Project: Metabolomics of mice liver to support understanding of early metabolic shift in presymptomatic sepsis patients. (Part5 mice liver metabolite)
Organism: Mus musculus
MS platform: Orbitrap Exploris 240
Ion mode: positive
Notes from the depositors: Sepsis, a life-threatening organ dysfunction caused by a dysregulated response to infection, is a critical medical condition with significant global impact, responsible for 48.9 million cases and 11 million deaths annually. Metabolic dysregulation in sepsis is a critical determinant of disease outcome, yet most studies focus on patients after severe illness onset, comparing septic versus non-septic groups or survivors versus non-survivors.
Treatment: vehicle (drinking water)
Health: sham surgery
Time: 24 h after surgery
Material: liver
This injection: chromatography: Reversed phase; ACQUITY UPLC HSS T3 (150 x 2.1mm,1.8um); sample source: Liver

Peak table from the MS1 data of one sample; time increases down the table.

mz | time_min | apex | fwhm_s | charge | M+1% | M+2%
384.551 | 4.55 | 3.9e5 | 2 | 3 | 51 | -
416.298 | 4.55 | 3.7e5 | 3 | - | - | -
175.023 | 4.55 | 3.2e5 | 3 | - | - | -
200.139 | 4.55 | 3.0e5 | 3 | - | - | -
484.215 | 4.55 | 2.7e5 | 3 | - | - | -
317.218 | 4.56 | 1.3e6 | 3 | 1 | 16 | -
360.188 | 4.56 | 8.2e5 | 3 | 1 | 13 | -
198.112 | 4.58 | 1.5e6 | 3 | - | - | -
382.170 | 4.58 | 2.1e5 | 3 | - | - | -
290.135 | 4.58 | 1.9e5 | 5 | - | - | -
104.071 | 4.59 | 1.3e6 | 3 | - | - | -
381.230 | 4.59 | 8.6e5 | 3 | 2 | 40 | -
344.147 | 4.59 | 8.1e5 | 3 | - | - | -
262.140 | 4.59 | 7.5e5 | 3 | 1 | 14 | -
229.118 | 4.59 | 6.1e5 | 3 | - | - | -
297.108 | 4.59 | 3.9e5 | 3 | - | - | -
319.161 | 4.59 | 2.9e5 | 3 | - | - | -
254.489 | 4.59 | 2.8e5 | 3 | - | - | -
197.090 | 4.59 | 2.3e5 | 3 | - | - | -
282.143 | 4.59 | 2.1e5 | 3 | - | - | -
511.128 | 4.60 | 1.7e6 | 2 | - | - | -
283.129 | 4.60 | 1.3e6 | 3 | 1 | 13 | -
86.096 | 4.60 | 9.0e5 | 3 | 1 | 4 | -
306.155 | 4.60 | 8.1e5 | 3 | 1 | 15 | -
468.220 | 4.60 | 5.7e5 | 3 | 1 | 23 | -
283.033 | 4.60 | 4.8e5 | 3 | - | - | -
345.002 | 4.60 | 4.5e5 | 2 | - | - | -
133.050 | 4.60 | 3.6e5 | 4 | - | - | -
215.139 | 4.60 | 2.3e5 | 4 | - | - | -
150.058 | 4.61 | 4.0e5 | 3 | - | - | -
217.118 | 4.61 | 3.1e5 | 3 | - | - | -
292.144 | 4.62 | 8.2e5 | 3 | 1 | 10 | -
90.055 | 4.62 | 5.5e5 | 3 | - | - | -
277.103 | 4.62 | 3.8e5 | 3 | - | - | -
350.181 | 4.62 | 3.4e5 | 3 | 1 | 22 | -
219.097 | 4.62 | 2.5e5 | 3 | - | - | -
130.050 | 4.62 | 2.1e5 | 3 | - | - | -
241.080 | 4.62 | 1.8e5 | 3 | - | - | -
215.103 | 4.63 | 4.5e5 | 4 | 1 | 9 | -
222.656 | 4.63 | 3.5e5 | 3 | - | - | -
331.234 | 4.63 | 2.6e5 | 3 | - | - | -
278.117 | 4.64 | 1.3e6 | 3 | 1 | 10 | -
232.129 | 4.64 | 6.1e5 | 3 | - | - | -
214.119 | 4.64 | 4.9e5 | 3 | - | - | -
261.090 | 4.64 | 2.4e5 | 3 | - | - | -
287.669 | 4.65 | 4.8e5 | 3 | - | - | -
196.181 | 4.65 | 2.2e5 | 3 | - | - | -
86.060 | 4.65 | 1.9e5 | 5 | - | - | -
288.659 | 4.67 | 9.0e5 | 3 | - | - | -
576.310 | 4.67 | 7.2e5 | 3 | - | - | -
495.256 | 4.67 | 5.1e5 | 3 | 1 | 23 | -
282.142 | 4.67 | 3.9e5 | 3 | - | - | -
147.076 | 4.67 | 2.8e5 | 3 | - | - | -
373.256 | 4.67 | 2.4e5 | 3 | - | - | -
383.138 | 4.67 | 2.2e5 | 3 | - | - | -
112.051 | 4.67 | 2.1e5 | 7 | - | - | -
69.045 | 4.68 | 4.6e5 | 7 | - | - | -
235.129 | 4.68 | 2.7e5 | 3 | - | - | -
359.204 | 4.69 | 3.0e5 | 2 | - | - | -
303.166 | 4.70 | 5.0e5 | 3 | - | - | -
291.648 | 4.70 | 3.4e5 | 3 | - | - | -
222.656 | 4.70 | 2.4e5 | 3 | - | - | -
325.148 | 4.70 | 2.4e5 | 3 | - | - | -
582.288 | 4.70 | 2.3e5 | 3 | - | - | -
265.085 | 4.70 | 2.3e5 | 3 | - | - | -
260.197 | 4.71 | 1.2e6 | 3 | 1 | 11 | -
124.053 | 4.71 | 1.1e6 | 3 | - | - | -
202.004 | 4.71 | 2.0e5 | 4 | - | - | -
222.980 | 4.71 | 2.0e5 | 3 | - | - | -
306.166 | 4.71 | 1.8e5 | 3 | - | - | -
299.693 | 4.72 | 1.9e6 | 3 | 2 | 31 | -
80.049 | 4.72 | 1.1e6 | 22 | - | - | -
307.025 | 4.72 | 1.1e6 | 3 | 1 | 14 | 35
347.028 | 4.72 | 3.9e5 | 3 | - | - | -
345.028 | 4.72 | 3.0e5 | 3 | - | - | -
79.042 | 4.72 | 2.2e5 | 3 | - | - | -
90.055 | 4.72 | 2.1e5 | 3 | - | - | -
215.139 | 4.73 | 1.4e6 | 4 | 1 | 12 | -
416.220 | 4.73 | 3.0e5 | 2 | - | - | -
284.664 | 4.73 | 3.0e5 | 3 | - | - | -
344.189 | 4.73 | 2.8e5 | 3 | 2 | 44 | -
374.240 | 4.74 | 1.0e6 | 3 | 1 | 19 | -
251.106 | 4.74 | 8.4e5 | 3 | - | - | -
86.096 | 4.74 | 7.4e5 | 3 | - | - | -
269.161 | 4.74 | 5.0e5 | 4 | - | - | -
74.096 | 4.74 | 2.9e5 | 14 | - | - | -
218.139 | 4.77 | 1.9e6 | 3 | 1 | 11 | -
219.712 | 4.77 | 1.4e6 | 3 | 2 | 27 | -
267.134 | 4.77 | 1.4e6 | 3 | - | - | -
443.801 | 4.77 | 9.5e5 | 3 | 2 | 44 | -
380.209 | 4.77 | 6.0e5 | 2 | 2 | 33 | -
296.203 | 4.77 | 4.7e5 | 3 | - | - | -
500.319 | 4.77 | 2.4e5 | 3 | 2 | 58 | -
265.182 | 4.77 | 1.9e5 | 3 | - | - | -
324.195 | 4.77 | 1.8e5 | 2 | - | - | -
117.959 | 4.78 | 9.3e5 | 19 | - | - | -
377.197 | 4.78 | 5.5e5 | 3 | - | - | -
479.757 | 4.78 | 3.8e5 | 3 | - | - | -
300.084 | 4.78 | 3.8e5 | 3 | - | - | -
286.187 | 4.78 | 2.7e5 | 3 | - | - | -
